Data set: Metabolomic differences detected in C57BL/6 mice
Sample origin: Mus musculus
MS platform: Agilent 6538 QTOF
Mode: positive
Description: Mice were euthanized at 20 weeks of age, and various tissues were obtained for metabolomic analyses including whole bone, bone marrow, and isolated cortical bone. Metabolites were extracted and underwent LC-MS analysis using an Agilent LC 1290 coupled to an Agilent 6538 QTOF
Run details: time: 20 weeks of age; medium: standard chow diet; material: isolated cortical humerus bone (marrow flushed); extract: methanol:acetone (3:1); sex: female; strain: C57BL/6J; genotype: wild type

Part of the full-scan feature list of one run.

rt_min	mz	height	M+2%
1.94	839.560	1.7e3	-
1.94	430.382	1.4e3	-
1.94	551.346	1.4e3	-
1.94	298.340	1.3e3	-
1.96	338.983	6.4e3	-
1.96	329.043	4.8e3	-
1.96	368.417	4.6e3	-
1.96	191.024	3.1e3	-
1.96	427.091	2.6e3	-
1.96	187.055	2.6e3	-
1.96	244.040	2.6e3	-
1.96	485.267	2.2e3	-
1.96	338.126	2.1e3	-
1.96	353.112	2.0e3	-
1.96	128.104	1.8e3	-
1.96	447.290	1.7e3	-
1.96	373.239	1.6e3	-
1.96	359.355	1.4e3	-
1.98	474.283	4.3e3	-
1.98	423.154	3.0e3	-
1.98	338.120	2.2e3	-
1.98	332.972	1.2e3	-
1.98	426.351	1.2e3	-
2.01	177.107	3.6e3	-
2.01	859.527	3.4e3	-
2.01	359.104	2.7e3	-
2.01	495.077	1.8e3	-
2.01	773.431	1.6e3	-
2.01	468.303	1.5e3	-
2.01	854.575	1.4e3	-
2.01	526.817	1.4e3	-
2.01	883.587	1.4e3	-
2.03	284.326	3.7e3	-
2.03	542.943	2.4e3	-
2.03	981.487	1.8e3	-
2.03	864.615	1.7e3	-
2.03	351.024	1.5e3	-
2.03	631.051	1.3e3	-
2.03	865.497	1.2e3	-
2.03	355.148	1.2e3	-
2.03	118.968	1.2e3	-
2.05	286.971	6.4e3	-
2.05	431.775	2.9e3	-
2.05	422.939	2.8e3	-
2.05	820.592	2.3e3	-
2.05	490.930	2.3e3	-
2.05	243.285	2.0e3	-
2.05	273.160	1.7e3	-
2.05	241.152	1.5e3	-
2.07	354.958	6.3e3	-
2.07	264.132	4.2e3	-
2.07	414.981	3.1e3	-
2.07	377.207	2.6e3	-
2.07	467.182	2.3e3	-
2.07	474.957	2.2e3	-
2.07	620.376	2.1e3	-
2.07	280.259	1.9e3	-
2.07	324.241	1.6e3	-
2.07	199.125	1.5e3	-
2.07	686.926	1.2e3	-
2.07	758.033	1.1e3	-
2.10	507.277	6.8e3	-
2.10	228.228	4.3e3	-
2.10	319.163	3.2e3	-
2.10	558.918	2.9e3	-
2.10	400.334	2.6e3	-
2.10	344.926	2.6e3	-
2.10	358.222	2.5e3	-
2.10	628.964	2.4e3	-
2.10	110.031	2.4e3	-
2.10	128.140	2.2e3	-
2.10	410.255	2.2e3	-
2.10	560.983	2.2e3	-
2.10	696.952	1.7e3	-
2.10	610.910	1.6e3	-
2.12	991.570	2.2e3	-
2.12	518.310	1.7e3	-
2.12	628.973	1.6e3	-
2.12	764.943	1.6e3	-
2.12	317.116	1.5e3	-
2.12	443.371	1.5e3	-
2.12	616.873	1.1e3	-
2.14	157.136	5.4e3	-
2.14	372.238	2.7e3	-
2.14	759.460	1.9e3	-
2.14	113.105	1.4e3	-
2.14	966.839	1.2e3	-
2.16	215.252	6.5e3	-
2.16	956.643	6.0e3	21
2.16	120.983	5.2e3	-
2.16	352.890	4.9e3	-
2.16	1042.790	3.5e3	-
2.16	463.274	2.6e3	-
2.16	311.014	2.6e3	-
2.16	311.119	2.6e3	-
2.16	225.029	2.2e3	-
2.16	474.934	2.1e3	-
2.16	303.135	2.0e3	-
2.16	682.794	1.8e3	-
2.16	164.925	1.6e3	-
